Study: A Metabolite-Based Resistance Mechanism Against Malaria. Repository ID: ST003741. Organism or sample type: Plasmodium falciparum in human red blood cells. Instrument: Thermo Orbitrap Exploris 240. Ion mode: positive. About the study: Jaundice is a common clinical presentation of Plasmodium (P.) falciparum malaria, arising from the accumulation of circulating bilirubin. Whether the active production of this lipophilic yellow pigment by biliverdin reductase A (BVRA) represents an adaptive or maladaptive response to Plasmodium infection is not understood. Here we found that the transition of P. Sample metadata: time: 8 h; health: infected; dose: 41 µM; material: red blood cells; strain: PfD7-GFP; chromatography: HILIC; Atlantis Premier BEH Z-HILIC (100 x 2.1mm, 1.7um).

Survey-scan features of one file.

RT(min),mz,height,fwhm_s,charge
12.88,262.9064,7.3e4,9,-
12.88,74.0977,7.2e4,4,-
12.90,244.1651,1.7e5,7,-
12.90,219.1335,6.8e4,6,-
12.91,452.8430,7.2e4,9,-
12.91,309.2266,5.5e4,109,-
12.93,164.0080,6.5e4,11,-
12.94,614.3462,2.9e5,28,3
12.94,292.1133,9.6e4,6,-
12.94,889.6443,6.0e4,11,-
12.94,796.4752,5.6e4,7,-
12.96,373.9107,1.2e5,12,-
12.96,528.8376,1.0e5,10,-
12.96,843.5548,7.9e4,8,-
12.96,335.9311,7.2e4,30,-
12.96,846.6094,6.9e4,7,-
12.96,236.9565,6.7e4,32,-
12.96,255.0463,6.0e4,7,-
12.96,293.9068,5.7e4,12,-
12.96,482.3382,5.6e4,28,-
12.96,250.0930,5.5e4,7,-
12.96,392.8813,5.4e4,10,-
12.98,298.0962,1.1e5,15,-
12.98,799.5282,8.1e4,3,-
12.98,142.9478,6.2e4,14,-
12.98,550.8195,6.0e4,7,-
12.98,759.6015,5.6e4,16,-
12.98,841.7769,5.5e4,15,-
12.98,147.9308,5.3e4,29,-
12.99,142.0261,3.8e5,31,-
12.99,430.8610,2.7e5,11,-
12.99,757.4508,1.4e5,10,-
12.99,260.0525,9.3e4,7,-
12.99,799.3677,8.0e4,9,-
12.99,221.0764,7.4e4,8,-
13.01,495.1007,1.6e5,6,-
13.01,796.8422,1.2e5,10,-
13.01,721.1918,8.6e4,6,-
13.01,275.9340,8.4e4,51,-
13.01,112.0503,7.4e4,6,-
13.01,896.2910,6.8e4,8,-
13.01,428.0358,6.6e4,35,-
13.02,344.0653,1.9e5,6,-
13.02,188.9573,1.8e5,26,-
13.02,721.4298,8.7e4,6,-
13.04,190.9569,1.7e5,28,-
13.04,70.0649,1.6e5,12,-
13.04,846.6649,1.4e5,12,-
13.04,757.4007,1.4e5,14,-
13.04,393.3384,7.4e4,41,-
13.04,797.4748,7.0e4,28,-
13.04,149.9305,5.5e4,24,-
13.05,846.7205,1.5e5,7,-
13.05,721.2873,8.0e4,15,-
13.05,857.7686,6.9e4,17,-
13.05,647.2301,6.9e4,6,-
13.05,893.0580,6.0e4,6,-
13.05,416.2132,5.7e4,15,-
13.07,295.0772,3.1e5,12,-
13.07,890.5285,2.3e5,12,-
13.07,896.4099,1.7e5,6,-
13.07,896.5887,1.3e5,5,-
13.08,615.0148,1.8e5,27,-
13.08,840.9995,1.4e5,10,-
13.08,851.9719,1.2e5,6,3
13.08,852.1386,9.0e4,29,3
13.08,796.7888,8.8e4,6,-
13.08,797.5274,7.7e4,5,-
13.08,779.7906,6.1e4,34,-
13.08,380.3364,5.3e4,136,-
13.10,116.0704,4.6e5,9,-
13.10,158.0921,3.6e5,7,-
13.10,180.1353,3.5e5,7,-
13.10,447.2067,2.6e5,7,-
13.10,70.0650,1.9e5,9,-
13.10,157.1081,1.8e5,6,-
13.10,846.7754,1.8e5,9,-
13.10,779.6997,1.6e5,12,-
13.10,796.3679,1.5e5,7,-
13.10,892.0584,1.4e5,5,-
13.10,355.2501,1.4e5,7,-
13.10,779.6085,1.4e5,9,-
13.10,857.5678,1.4e5,11,-
13.10,567.1653,1.3e5,7,-
13.10,114.0547,1.3e5,74,-
13.10,799.4746,1.1e5,6,-
13.10,757.1004,1.1e5,12,-
13.10,840.4438,1.0e5,14,-
13.10,213.0744,9.9e4,11,-
13.10,182.1358,9.7e4,7,-
13.10,896.6448,9.5e4,10,-
13.10,469.1885,8.8e4,7,-
13.10,604.9723,7.8e4,10,-
13.10,714.6416,7.4e4,11,-
13.10,273.1381,7.3e4,53,-
13.10,508.0020,7.3e4,29,-
13.10,796.2093,6.9e4,7,-
13.10,779.3348,6.2e4,16,-
13.10,424.3625,6.0e4,147,-
13.10,730.6915,5.8e4,14,-
13.10,730.5488,5.7e4,16,-
13.10,850.4448,5.4e4,13,-
13.11,130.0972,3.9e5,6,-
13.11,797.2642,3.6e5,7,-
13.11,197.1005,3.3e5,10,-
13.11,890.4697,2.8e5,5,-
13.11,797.3172,2.2e5,8,-
13.11,843.6665,1.8e5,7,-
13.11,799.3705,1.4e5,7,-
13.11,721.2394,1.4e5,13,-
13.11,779.5173,1.3e5,6,-
13.11,256.1750,1.2e5,224,-
13.11,375.2232,1.2e5,6,-
13.11,891.1769,1.1e5,9,-
13.11,779.4259,1.1e5,11,-
13.11,857.2675,1.0e5,11,-
13.11,545.1835,9.9e4,6,-
13.11,188.1153,7.7e4,6,-
13.11,798.5263,7.7e4,8,-
13.11,371.2120,7.4e4,6,-
13.11,621.3182,7.1e4,5,-
13.11,523.1650,6.2e4,12,-
13.11,849.2211,5.4e4,9,-
13.13,175.1226,5.2e5,7,-
13.13,846.8317,1.2e5,14,-
13.13,843.6109,1.2e5,6,-
13.13,896.7039,1.0e5,19,-
13.13,613.1578,9.7e4,76,-
13.13,721.3822,8.8e4,9,-
13.13,112.0867,8.4e4,8,-
13.13,840.2194,8.3e4,10,-
13.13,758.3998,7.8e4,6,-
13.13,311.0512,7.7e4,12,-
13.13,129.1132,6.4e4,9,-
13.13,144.9819,6.4e4,53,-
13.13,506.9954,5.8e4,9,-
13.14,127.0976,1.5e5,11,-
13.14,843.5568,9.3e4,7,-
13.14,888.2920,7.2e4,7,-
13.14,721.1915,7.0e4,7,-
13.14,758.7501,6.5e4,7,-
13.14,839.4992,6.1e4,10,-
13.14,98.0598,5.5e4,103,-
13.16,757.1508,1.7e5,6,2
13.16,757.4515,1.4e5,4,-
13.16,510.1586,9.0e4,7,-
13.16,799.5256,7.3e4,5,-
13.18,891.0587,1.3e5,10,-
13.19,218.9838,1.1e5,54,-
13.19,528.8377,8.5e4,13,-
13.19,846.5537,8.2e4,5,-
13.22,430.8610,2.6e5,14,-
13.22,249.0713,1.9e5,6,-
13.22,262.9064,5.4e4,12,-
13.24,332.8842,1.1e5,15,-
13.25,248.0873,8.6e4,9,-
13.25,456.0060,7.1e4,12,-
13.25,452.8430,6.3e4,16,-
13.27,308.0637,1.4e5,6,-
13.28,358.0291,2.0e5,23,-
13.30,796.7894,8.2e4,6,-
13.30,759.4515,7.3e4,14,-
13.30,374.0031,6.4e4,20,-
13.31,843.7779,1.0e5,6,-
13.31,799.1588,7.8e4,16,-
13.31,842.7200,5.7e4,8,-
13.33,779.6995,9.5e4,15,-
13.33,843.8889,8.6e4,14,-
13.33,889.8812,8.5e4,12,-
13.33,888.2923,5.7e4,8,-
13.35,485.1982,9.0e4,8,-
13.36,799.5265,9.2e4,3,-
13.39,857.3677,1.2e5,15,-
13.39,842.5545,7.5e4,8,-
13.39,796.1565,5.8e4,13,-
13.39,838.9969,5.7e4,20,-
13.41,136.1061,1.8e5,6,-
13.41,89.0973,1.6e5,7,-
13.41,482.1524,1.2e5,7,-
13.41,129.1019,1.1e5,15,-
13.41,841.9979,7.1e4,6,3
13.41,478.9894,7.1e4,7,-
13.41,587.1477,6.2e4,4,-
13.41,175.1146,5.9e4,9,-
13.42,169.0944,1.6e5,10,-
13.42,213.0978,1.2e5,6,-
13.42,846.7761,1.1e5,14,-
13.42,843.7227,9.9e4,19,-
13.42,896.2913,8.9e4,12,-
13.42,152.1292,7.1e4,6,-
13.42,893.3528,6.8e4,12,-
13.42,840.7212,6.7e4,9,-
13.44,888.1745,6.4e4,17,-
13.44,857.1669,6.1e4,17,2
13.44,891.8211,5.7e4,5,-
13.45,842.4423,9.0e4,6,-
13.45,759.3007,6.3e4,7,-
13.47,846.8865,1.1e5,6,-
13.48,840.2201,7.4e4,5,-
13.48,837.9968,6.6e4,14,-
